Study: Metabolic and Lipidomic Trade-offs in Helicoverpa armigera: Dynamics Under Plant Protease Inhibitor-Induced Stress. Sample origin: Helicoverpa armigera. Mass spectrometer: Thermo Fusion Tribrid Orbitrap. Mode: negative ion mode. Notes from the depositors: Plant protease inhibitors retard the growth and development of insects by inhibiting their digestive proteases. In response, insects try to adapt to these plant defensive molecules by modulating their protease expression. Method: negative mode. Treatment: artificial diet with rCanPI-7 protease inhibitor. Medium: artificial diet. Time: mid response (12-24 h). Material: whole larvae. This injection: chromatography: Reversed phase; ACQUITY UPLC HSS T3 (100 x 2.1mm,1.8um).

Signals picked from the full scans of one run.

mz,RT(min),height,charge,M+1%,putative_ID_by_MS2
572.4836,11.67,4.6e5,1,39,
614.4943,11.67,1.9e5,1,41,
599.5022,11.67,1.9e5,1,29,
794.5347,11.67,1.7e5,1,44,
814.6071,11.70,3.2e5,1,49,
878.5166,11.70,2.4e5,1,47,
574.4993,11.70,2.4e5,1,35,
667.4639,11.70,2.0e5,1,42,
788.5475,11.70,1.2e5,-,-,
884.5659,11.70,1.1e5,1,54,C45H84NNaO12P-
804.5767,11.73,4.1e6,-,-,
584.5281,11.73,8.5e5,1,39,
793.6116,11.73,2.7e5,1,48,
689.5633,11.73,2.0e5,1,44,
842.5936,11.73,1.4e5,1,47,
730.5427,11.76,4.3e5,1,43,PE 35:1; C40H78NO8P [M-H]-
778.5610,11.79,4.6e5,1,46,
581.5282,11.79,2.0e5,1,35,
940.5539,11.79,1.5e5,1,57,
804.5461,11.79,1.1e5,-,-,
804.5803,11.82,1.5e7,1,48,
872.5658,11.82,1.1e6,1,49,
794.5519,11.82,1.4e5,1,52,
626.5387,11.85,1.1e6,1,41,C37H72NO6-
1185.7377,11.85,5.5e5,1,68,
638.5387,11.85,2.6e5,1,45,C38H72NO6-
700.5314,11.85,1.5e5,1,43,
701.5627,11.85,1.1e5,1,43,
738.5483,11.85,1.1e5,1,57,
608.5282,11.88,1.7e6,1,40,C37H70NO5-
843.5850,11.88,9.5e5,1,46,C43H85N2NaO10P-
817.6100,11.88,7.5e5,1,50,
596.5281,11.88,4.2e5,1,40,C36H70NO5-
911.5744,11.88,1.0e5,1,49,
775.6009,11.91,1.3e7,1,46,C42H84N2O8P-
756.5572,11.91,4.3e5,1,44,PE 37:2; C42H80NO8P [M-H]-
806.6082,11.91,1.4e5,-,-,
816.6236,11.91,1.4e5,-,-,
765.5718,11.91,1.2e5,1,48,
726.5482,11.97,1.1e7,1,45,C41H78NO7P [M-H]-
794.5341,11.97,6.3e5,1,44,
787.5988,11.97,1.7e5,1,42,SM 37:2;O2; C42H83N2O6P [M+HCOO]-
830.5961,12.00,2.4e7,1,49,PC 36:2; C44H84NO8P [M+HCOO]-
856.6089,12.00,9.9e5,1,48,PC 38:3; C46H86NO8P [M+HCOO]-
899.5844,12.00,8.5e5,-,-,
820.5673,12.00,2.3e5,1,56,
830.5618,12.03,3.5e5,1,24,
744.5567,12.09,5.3e6,1,44,
728.5601,12.09,4.3e6,1,41,
628.5539,12.09,8.8e5,1,44,C37H74NO6-
830.5771,12.09,4.7e5,-,-,
598.5437,12.09,1.9e5,1,40,
898.5810,12.12,1.8e6,-,-,C46H86NNaO12P-
652.5540,12.12,1.0e6,1,40,C39H74NO6-
812.5449,12.12,3.9e5,1,45,
900.5875,12.12,2.6e5,1,22,
423.4218,12.12,1.2e5,1,34,
818.6397,12.12,1.0e5,-,-,
752.5615,12.15,1.3e6,1,47,
640.5540,12.15,5.2e5,1,39,C38H74NO6-
610.5443,12.18,8.5e6,1,40,C37H72NO5-
622.5430,12.18,1.3e5,1,39,C38H72NO5-
613.5502,12.18,1.0e5,-,-,
770.5728,12.21,1.3e6,1,47,PE 38:2; C43H82NO8P [M-H]-
715.5780,12.21,1.9e5,1,43,
838.5575,12.21,1.2e5,1,44,
778.6176,12.24,3.7e5,1,25,
600.5147,12.24,2.8e5,1,39,
842.6365,12.24,1.5e5,1,47,C47H88NO11-
740.5620,12.27,5.6e5,1,45,
966.5685,12.27,2.5e5,1,55,
1187.7468,12.27,1.6e5,1,46,
819.6253,12.30,1.2e6,1,47,
818.5940,12.30,8.5e5,1,46,
887.6122,12.30,1.6e5,1,46,
886.5803,12.33,1.1e5,1,47,
612.5560,12.36,2.0e6,1,37,
742.5772,12.36,2.7e5,1,46,
758.5716,12.36,2.0e5,1,53,PE 37:1; C42H82NO8P [M-H]-
609.5589,12.39,4.4e5,-,-,
642.5690,12.39,4.1e5,1,41,
698.5951,12.39,2.3e5,1,45,C41H80NO7-
654.5688,12.42,2.0e6,1,45,C39H76NO6-
789.6139,12.42,1.0e6,1,48,SM 37:1;O2; C42H85N2O6P [M+HCOO]-
801.6139,12.42,7.9e5,1,50,C43H85N2O6P [M+HCOO]-
666.5687,12.42,5.6e5,1,43,C40H76NO6-
796.5487,12.42,3.3e5,1,42,
831.6203,12.42,3.1e5,1,48,
644.5399,12.42,1.5e5,1,43,
869.6012,12.42,1.2e5,1,58,C45H87N2NaO10P-
864.5357,12.42,1.0e5,1,43,
624.5581,12.45,1.0e6,1,41,C38H74NO5-
636.5581,12.45,8.1e5,1,43,C39H74NO5-
730.5767,12.51,8.7e5,1,46,
798.5648,12.51,1.2e5,-,-,C42H82NNaO9P-
754.5775,12.56,6.5e6,1,46,C43H82NO7P [M-H]-
822.5641,12.56,1.0e6,1,46,
890.5509,12.56,2.9e5,1,50,
958.5383,12.56,1.1e5,1,44,
844.6078,12.59,4.3e5,1,51,PC 37:2; C45H86NO8P [M+HCOO]-
